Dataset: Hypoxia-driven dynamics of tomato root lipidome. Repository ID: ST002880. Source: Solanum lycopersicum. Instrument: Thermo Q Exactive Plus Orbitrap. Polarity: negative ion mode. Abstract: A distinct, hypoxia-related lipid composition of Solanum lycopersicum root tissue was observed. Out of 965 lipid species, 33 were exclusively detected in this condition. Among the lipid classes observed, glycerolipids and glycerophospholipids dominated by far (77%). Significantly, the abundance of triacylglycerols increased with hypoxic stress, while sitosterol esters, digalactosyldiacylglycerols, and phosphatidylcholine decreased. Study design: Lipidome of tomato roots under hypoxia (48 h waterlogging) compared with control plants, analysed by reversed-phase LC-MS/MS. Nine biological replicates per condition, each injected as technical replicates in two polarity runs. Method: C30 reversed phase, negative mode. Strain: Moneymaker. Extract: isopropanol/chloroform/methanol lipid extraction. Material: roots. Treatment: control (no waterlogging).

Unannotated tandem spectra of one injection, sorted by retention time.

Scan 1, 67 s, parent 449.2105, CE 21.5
449.2135:100 163.0325:30 375.1748:19 295.2279:8 357.1646:7 219.0594:5 69.9240:2 112.9842:2 162.0244:2 165.9781:2 152.9852:1 403.1289:1 329.2319:1 285.0708:1 431.0996:1 96.9590:1 403.1732:1 245.1207:1

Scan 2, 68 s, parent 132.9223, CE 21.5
115.9194:100 132.9222:19 100.9321:8 116.9195:5

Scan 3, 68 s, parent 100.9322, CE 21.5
100.9322:100 99.9243:23 100.9247:21 101.0594:1 100.8990:1

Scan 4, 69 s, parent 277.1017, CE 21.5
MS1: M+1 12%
233.1116:100 163.0325:32 277.1020:25 233.1536:4 205.1595:3 162.0239:2 147.0553:1 165.9781:1

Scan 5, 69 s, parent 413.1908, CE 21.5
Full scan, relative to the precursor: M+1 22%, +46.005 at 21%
163.0325:100 413.1910:15 112.9842:7 321.2076:3 245.0752:3 179.0277:2 327.1821:2 165.0283:2 395.2429:2 162.0248:2 147.0552:1 369.1638:1

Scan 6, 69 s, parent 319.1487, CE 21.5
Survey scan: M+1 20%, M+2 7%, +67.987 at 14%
319.1493:100 163.0325:16 165.9781:6 301.1816:5 301.1392:4 257.1909:3 228.9592:2 275.2023:2 157.0860:2 235.1333:2 272.9504:1 165.0285:1 162.0264:1 57.0330:1 291.1546:1 147.0555:1 193.9264:1

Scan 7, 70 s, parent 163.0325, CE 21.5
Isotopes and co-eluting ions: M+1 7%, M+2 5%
163.0325:100 131.0601:1 57.9745:1

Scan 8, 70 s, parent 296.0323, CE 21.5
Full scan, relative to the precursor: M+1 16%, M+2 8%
296.0322:100 249.1497:2 238.1111:1 252.1689:1 239.1134:1 278.1819:1 223.1602:1 69.9534:1 209.0815:1 264.0597:1

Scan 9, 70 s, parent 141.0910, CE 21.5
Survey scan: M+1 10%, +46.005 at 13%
141.0909:100 99.0800:7 123.0801:1

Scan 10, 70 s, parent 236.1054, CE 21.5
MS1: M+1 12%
236.1052:100 192.1150:2 218.0944:1

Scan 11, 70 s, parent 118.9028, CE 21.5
118.9033:100 100.9245:77 101.9226:31 65.0123:6

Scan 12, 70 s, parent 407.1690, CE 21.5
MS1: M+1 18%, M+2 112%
112.9842:100 163.0325:13 68.9942:8

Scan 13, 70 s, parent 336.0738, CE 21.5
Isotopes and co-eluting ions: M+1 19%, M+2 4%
308.0786:100 150.0008:28 165.9781:15 134.0057:11 274.0909:7 336.0782:5 318.2096:3 178.9857:3 173.0634:3 201.0586:3 163.0323:1 179.9945:1

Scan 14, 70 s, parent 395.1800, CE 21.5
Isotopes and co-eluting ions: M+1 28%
163.0325:100 162.0246:2 165.0281:1

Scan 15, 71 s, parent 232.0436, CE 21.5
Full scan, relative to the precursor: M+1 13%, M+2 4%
232.0434:100 168.0807:1

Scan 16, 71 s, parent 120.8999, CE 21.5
121.0282:100 120.8999:7 121.0686:1 120.9210:1

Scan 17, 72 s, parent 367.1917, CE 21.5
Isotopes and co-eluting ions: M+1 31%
367.1914:100 177.0909:4 303.1968:2 163.0325:1

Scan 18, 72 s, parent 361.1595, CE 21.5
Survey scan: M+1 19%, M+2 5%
361.1588:100 163.0325:78 333.1648:31 147.0553:11 315.1269:10 162.0246:9 287.1225:7 191.0639:3 293.1754:2 333.2007:2 143.0816:2 299.1771:2 236.1054:1 159.0555:1 139.0250:1 112.9841:1 327.1714:1 143.0708:1 221.1545:1 333.1233:1 317.2127:1

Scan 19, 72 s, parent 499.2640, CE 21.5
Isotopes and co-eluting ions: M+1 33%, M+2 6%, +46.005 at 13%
163.0326:100 499.2689:13 335.1861:1 165.0277:1 158.9742:1

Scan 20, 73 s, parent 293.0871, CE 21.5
236.1051:100 221.1542:65 220.1464:9 71.0123:8 293.0873:8 237.1130:1 193.1596:1

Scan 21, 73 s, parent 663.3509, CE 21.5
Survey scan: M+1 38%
265.1479:100 163.0327:3 266.1516:1

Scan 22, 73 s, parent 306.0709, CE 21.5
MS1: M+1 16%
306.0708:100 70.0306:2 113.0957:1 163.0321:1 262.1810:1

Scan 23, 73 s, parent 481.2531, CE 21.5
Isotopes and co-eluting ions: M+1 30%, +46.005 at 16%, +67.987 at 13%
163.0325:100 165.0282:1

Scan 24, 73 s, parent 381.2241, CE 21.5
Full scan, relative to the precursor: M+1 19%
381.2248:100 163.0325:8 339.0743:3 335.2225:2 112.9842:2 321.2034:1 337.2152:1 201.1491:1 164.0358:1 162.0247:1

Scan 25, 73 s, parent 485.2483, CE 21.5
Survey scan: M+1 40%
485.2481:100 163.0326:88 467.2370:14 53.9176:6 321.2070:4 337.1843:3 303.1968:3 147.0553:2 451.2605:2 164.0361:2 165.0280:1 112.9844:1 233.1115:1 165.9783:1 53.9147:1 255.1966:1

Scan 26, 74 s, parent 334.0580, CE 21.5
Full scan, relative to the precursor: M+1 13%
334.0577:100 264.0522:30 222.0051:29 112.0026:27 165.9780:21 179.9939:18 292.0475:18 70.0225:7 163.0327:6 150.0008:5 164.0361:4 277.0955:4 220.9969:3 180.8612:2 134.0060:2 306.1373:2 190.0321:2 290.1783:2 136.8708:1 291.1476:1 236.0207:1 266.1516:1

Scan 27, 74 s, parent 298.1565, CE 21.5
298.0282:100 298.1561:43 298.2101:1

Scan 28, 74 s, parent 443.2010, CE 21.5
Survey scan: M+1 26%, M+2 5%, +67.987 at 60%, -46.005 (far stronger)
163.0325:100 305.2123:51 296.0324:28 69.0058:15 69.0101:12 353.9671:12 397.1950:11 297.0345:11 323.2227:9 112.9844:9 379.2473:6 165.0277:5 165.9783:3 162.0261:1 220.9693:1 57.9745:1 356.1244:1 158.9739:1 298.0301:1 164.0345:1 208.1417:1 339.1943:1

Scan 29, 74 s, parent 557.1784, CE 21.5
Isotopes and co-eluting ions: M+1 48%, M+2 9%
158.9745:100 115.9193:47 163.0326:21 100.9322:21 99.9247:1 116.9270:1

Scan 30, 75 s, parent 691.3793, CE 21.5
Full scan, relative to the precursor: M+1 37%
293.1760:100 163.0325:72 236.1051:51 397.1953:32 221.1543:27 69.0801:12 296.0320:12 71.0124:3 158.9740:3 220.1461:2 69.0760:2 265.1486:2 297.1534:1 115.9192:1 297.0368:1 165.9784:1 237.1102:1 112.9841:1
